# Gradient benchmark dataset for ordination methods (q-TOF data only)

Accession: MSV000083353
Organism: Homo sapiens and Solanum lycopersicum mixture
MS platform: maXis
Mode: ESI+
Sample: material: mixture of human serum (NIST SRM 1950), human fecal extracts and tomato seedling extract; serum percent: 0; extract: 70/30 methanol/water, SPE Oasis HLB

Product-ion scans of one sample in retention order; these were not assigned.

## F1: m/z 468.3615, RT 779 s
468.3584 100
447.2654 2
424.2084 2
422.2052 2
358.0681 2
357.0786 2
311.1856 2
308.3072 2
306.2890 3
305.2785 22
289.1082 3
241.1215 2
237.1050 2
227.1158 2
224.1524 2
211.8775 2
204.0703 3
187.0686 6
186.0642 30
186.0061 2
181.0823 3
167.0739 3
166.0943 2
165.0891 9
97.0951 2
96.0738 3
95.0891 2
82.0694 2

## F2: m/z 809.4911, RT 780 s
792.4739 4
791.4683 7
667.3879 4
666.3890 4
586.2723 4
502.3108 3
501.3116 8
489.3162 4
468.3581 3
462.2027 4
304.1751 6
303.1740 30
184.0739 100
180.1029 34

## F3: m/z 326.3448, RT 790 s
326.3446 87
304.1960 4
298.0456 4
297.2656 4
286.2792 4
285.2792 12
283.0797 4
275.2510 5
267.3152 4
257.2688 15
256.2649 100
214.2158 4
203.8762 4
201.1839 5
194.1900 4
172.9799 5
156.9431 4
145.1234 5
130.9984 5
117.0885 4
110.0917 5
109.1047 6
107.0887 9
103.0764 4
102.0907 4
97.1004 4
95.0872 4
88.0725 4

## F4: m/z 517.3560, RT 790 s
517.3553 100
515.3683 20
502.3578 25
501.3506 79
499.3394 18
470.1164 23
452.1180 20
377.1951 17
363.2871 31
361.3013 16
307.2221 16
305.2829 30
285.2218 20
283.1867 16
269.2263 16
265.1737 63
263.1598 17
263.1330 18
262.3314 16
257.2643 16
254.0462 18
210.1876 16
205.1211 17
180.1054 17
177.0497 27
173.1338 17
151.0785 17
147.0370 29

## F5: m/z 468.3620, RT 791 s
468.3579 100
466.2851 2
465.3635 2
413.2668 1
350.2939 1
306.2927 2
305.2814 13
299.1100 1
285.1820 1
282.2807 1
241.1128 1
223.0958 2
209.0791 2
204.0742 5
203.0390 1
197.0666 1
190.0113 1
189.0063 2
187.1460 1
187.0697 3
186.0654 36
181.1489 1
166.1023 2
160.0765 5
159.0806 1
145.1205 1
145.0187 1
133.0615 1

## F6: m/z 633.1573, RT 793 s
633.1508 100
631.4905 2
631.4421 2
494.4992 2
368.2058 2
361.0334 4
360.0183 2
359.0678 2
358.0737 4
357.0687 10
356.0657 5
302.0489 3
301.0543 3
300.0512 3
299.0667 3
287.0060 4
286.0079 5
285.0173 5
268.9790 2
245.2435 2
227.0394 4
226.0453 3
225.0618 4
225.0403 3
224.0589 3
223.0641 7
168.0605 2
121.1073 2

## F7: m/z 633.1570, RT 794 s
633.1523 100
630.4731 1
431.0846 1
373.0858 1
362.0276 2
361.0203 1
360.0328 2
359.0592 1
358.0728 4
357.0673 10
356.0727 3
355.0700 3
343.0171 1
301.0622 6
300.0673 2
299.0636 3
287.0059 4
286.0071 2
285.0108 3
283.0348 1
268.9927 1
227.0413 3
226.0448 1
225.0446 4
224.0645 2
223.0658 5
167.0553 1
149.0489 1

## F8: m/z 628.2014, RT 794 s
429.0908 9
373.0860 11
371.1013 17
361.0309 5
360.0316 13
359.0293 35
358.0703 5
357.0714 15
356.0715 42
355.0707 100
341.0169 10
304.0224 5
303.0210 12
301.0613 5
300.0603 20
299.0625 67
297.0866 8
287.0058 7
286.0116 15
285.0100 63
281.0526 14
268.9792 5
266.9996 11
226.0441 9
225.0443 49
224.0618 9
223.0639 69
167.0536 14

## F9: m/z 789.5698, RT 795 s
789.5633 100
787.5930 1
416.2801 1
415.2826 6
398.2787 1
397.2708 5
359.2868 1
358.2820 2
357.2823 1
185.0766 1
184.0736 15

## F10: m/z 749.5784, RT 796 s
547.2045 8
507.2495 5
406.2023 6
358.2769 18
357.2788 100
357.2236 5
355.2473 5
339.2729 6
299.2570 6
262.0454 5
255.1218 6
249.1874 6
243.2108 7
235.1724 6
230.1973 6
229.1778 6
221.1540 13
215.1788 13
195.1374 7
187.1434 5
184.0795 12
177.1292 7
175.1442 7
151.0803 5
147.1219 6
147.1019 5
113.0502 5
107.0872 5

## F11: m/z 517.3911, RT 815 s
517.3889 100
515.3954 7
473.2713 9
460.3466 6
441.2323 6
435.8062 7
383.3028 7
377.7504 6
368.8687 7
348.9001 6
342.2824 6
328.2845 7
322.8180 6
298.9683 6
288.0046 7
265.0579 8
247.8317 6
245.9938 6
204.9477 7
199.1209 7
198.9962 6
195.1032 7
184.0735 6
161.1023 7
147.1177 11
147.0090 9
95.0852 6
93.0522 7

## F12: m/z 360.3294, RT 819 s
360.3261 100
332.3282 7
306.3133 5
305.2610 5
288.8733 4
276.7448 6
221.1228 4
217.1276 4
175.1458 6
167.1307 4
165.1153 5
164.1078 7
160.1022 4
152.1021 5
150.0930 5
140.0955 4
137.9983 4
135.1174 4
128.1015 6
124.0772 5
123.1179 5
117.9518 4
110.0999 5
109.1050 6
98.0586 7
95.0849 4
95.0538 4
93.0722 5

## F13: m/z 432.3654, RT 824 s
415.3552 11
399.3307 8
371.3412 8
333.2873 8
319.2607 9
285.8512 8
231.1384 8
228.9995 8
213.0195 8
203.1078 10
202.0981 9
199.0747 8
197.0203 8
195.0975 9
191.1090 34
190.0924 11
189.0939 53
177.0903 20
164.0846 42
152.0832 52
152.0546 8
151.0769 100
150.0682 10
143.0844 8
137.0634 12
137.0424 8
121.0676 12
109.0693 9

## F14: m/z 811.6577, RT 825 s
402.3424 5
401.3463 10
384.3327 4
383.3338 10
358.2817 3
357.2791 13
215.1782 4
185.0788 6
184.0735 100

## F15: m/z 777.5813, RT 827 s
770.6267 33
714.5883 39
599.9745 40
433.0927 36
420.3202 34
413.2686 47
387.2570 37
359.0203 38
358.2603 40
355.0640 100
349.1376 36
342.2831 73
294.2553 33
284.9891 41
270.2147 42
256.2638 43
224.0676 47
223.1640 58
217.1935 46
216.0084 34
184.0708 65
180.8054 33
172.0126 38
156.1160 45
151.0650 40
135.1189 52
133.1040 46
127.1165 36

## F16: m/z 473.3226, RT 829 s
471.3443 14
418.2562 6
417.2526 14
393.0465 5
389.2465 5
362.1947 16
361.3176 6
361.1938 100
341.1398 5
338.1372 5
309.9318 5
306.1303 11
305.1338 69
291.1245 5
261.0658 5
250.0744 6
249.0660 43
246.1502 4
217.9581 5
210.0785 5
174.1246 5
173.1309 5
172.9986 5
158.9613 5
156.1101 4
149.8948 5
147.1167 4
122.1053 4

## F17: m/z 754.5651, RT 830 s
754.5590 82
752.5653 4
736.5487 3
454.2917 5
436.2849 4
361.2787 4
273.2213 4
184.0750 100

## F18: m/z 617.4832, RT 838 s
617.4740 79
558.0137 37
540.0034 100
478.9760 8
477.9831 46
477.9414 9
475.9901 18
455.9862 22
413.9741 10
393.9719 25
339.2968 8
335.3155 11
335.2177 33
333.9506 13
309.9507 13
299.2440 8
289.9345 11
285.2274 8
285.0659 8
272.9380 8
269.9396 9
245.9340 12
221.1146 8
199.1495 8
191.1468 8
184.0734 10
175.1489 8
125.9939 16

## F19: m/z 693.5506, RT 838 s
691.4475 6
690.5050 6
635.4105 6
554.5376 6
553.5409 30
552.5335 100
552.4673 8
534.5294 6
525.5015 6
524.4985 7
522.5160 11
520.5065 6
412.1793 6
395.1647 6
360.7234 6
340.3322 6
340.2653 5
327.3060 8
326.3036 20
321.1459 6
311.3275 8
310.3098 13
285.2917 7
273.1883 6
252.2833 9
250.2640 6
177.1214 7
135.1118 7

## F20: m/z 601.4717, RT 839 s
601.4667 100
599.4795 7
599.4493 5
586.5181 5
543.2800 4
522.4000 5
493.7741 4
399.3185 4
368.7205 5
316.0582 4
277.7466 4
273.9621 4
273.2145 5
263.2395 5
255.1186 4
243.1487 5
217.2673 4
212.1048 4
191.1544 4
185.1294 4
166.0525 4
163.0975 5
155.0844 5
139.0596 4
124.1227 4
109.1024 6
99.0784 5
83.0521 6

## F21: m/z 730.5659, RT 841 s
619.4672 12
599.4974 5
597.4911 7
415.3045 22
414.3010 100
414.2514 5
341.2788 5
340.2771 15
339.2683 34
321.2611 16
318.2014 7
304.1869 7
300.2675 5
299.2599 14
278.1747 9
243.1799 7
241.1972 6
227.1854 5
215.1819 10
201.1665 8
187.1487 7
184.0730 70
161.1376 7
158.0840 14
149.1332 8
135.1186 5
134.9830 10
107.0848 6

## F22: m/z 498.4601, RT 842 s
351.3192 3
309.1664 3
305.1361 3
298.7136 3
236.2439 7
226.2135 10
224.2308 3
209.2087 15
208.2063 100
198.2176 5
196.2047 21
112.0775 4
96.0812 3

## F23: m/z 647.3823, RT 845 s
645.5012 5
617.3486 5
615.3585 14
509.5055 4
508.5084 9
364.0971 3
357.2766 13
348.0904 5
347.0882 3
336.0829 7
335.1004 4
334.0833 12
320.0666 3
316.0752 5
288.0448 6
286.0437 4
283.2839 20
282.2803 100
280.1142 3
260.0483 5
244.0520 4
215.1893 4
209.0685 4
208.0608 4
178.1655 4
177.1016 4
149.1195 3
119.0851 4

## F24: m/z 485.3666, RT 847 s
485.3599 100
483.3858 6
425.2542 3
400.1191 3
377.1529 3
360.4309 3
352.1876 3
348.8272 3
330.7107 3
326.2804 4
321.1277 4
311.2988 5
303.7749 3
301.1823 3
297.2404 3
283.2608 3
281.2181 3
261.2617 3
261.1120 3
255.2370 3
228.2339 11
205.1930 5
199.1481 5
197.0907 3
184.8859 5
151.0756 17
149.1360 7
121.0654 4

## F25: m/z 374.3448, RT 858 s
374.3395 100
359.0780 4
347.3504 4
340.0119 5
320.3017 4
307.2907 5
289.1436 6
285.0088 4
259.0949 6
253.7803 5
235.9722 4
194.1560 5
192.1767 5
192.1393 5
180.1363 6
179.1999 5
178.9734 5
178.1206 7
175.0995 5
167.9999 4
166.1290 6
147.1178 7
138.1310 9
123.0422 4
122.0997 5
112.0770 12
109.0660 5
95.0805 6

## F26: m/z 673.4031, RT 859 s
643.3720 4
642.3727 4
641.3731 9
334.0860 13
316.0752 4
310.3023 4
309.3000 17
309.2606 4
308.2946 100
288.0431 7
208.0614 4

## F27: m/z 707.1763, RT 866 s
707.1677 100
597.4853 3
595.4702 3
593.4630 2
431.0837 2
373.0830 2
361.0255 5
359.0333 4
358.0680 4
357.0669 9
356.0695 10
355.0719 8
343.0182 2
310.3116 3
302.0591 2
301.0601 6
300.0633 4
299.0645 6
287.0095 2
286.0123 3
285.0136 4
227.0378 2
225.0526 3
224.0664 3
223.0647 5
184.0722 2
167.0578 2
134.9797 3

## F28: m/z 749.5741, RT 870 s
747.6098 7
709.3708 10
670.3154 5
599.4968 6
575.4984 9
373.2740 23
359.2903 6
357.2759 9
356.2690 23
355.2662 100
355.2074 6
355.1675 5
347.2605 5
338.2565 13
337.2522 21
310.2607 12
309.2585 50
280.1934 5
273.1798 5
245.1536 7
215.1749 11
213.1768 5
189.1673 5
184.0735 27
175.1341 6
163.1546 8
148.9912 6
133.1058 6

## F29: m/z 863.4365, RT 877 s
860.5219 6
714.9836 7
702.9772 6
697.5328 32
696.5264 57
695.5219 100
695.4047 6
605.5730 6
559.0142 6
540.5242 8
522.5259 9
497.1755 6
475.3845 6
460.3592 6
437.2038 9
412.4374 6
369.1488 6
346.9044 7
330.1458 7
321.2452 9
243.1617 6
239.0446 6
223.0695 7
181.8851 6
165.0924 6
164.8752 7
117.0936 6
82.9978 7

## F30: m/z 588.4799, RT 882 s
586.0374 15
572.4843 9
571.4634 9
570.4745 17
558.0130 30
475.9943 9
473.4217 9
455.9900 8
444.3611 9
426.3533 11
425.3338 12
231.1397 9
206.1294 11
205.1263 18
203.1142 13
187.1070 9
185.0948 9
181.0813 9
177.0936 11
173.1302 8
165.1231 9
165.0916 100
164.0887 13
137.1344 9
137.0974 8
121.1025 8
96.0929 10
95.0871 10
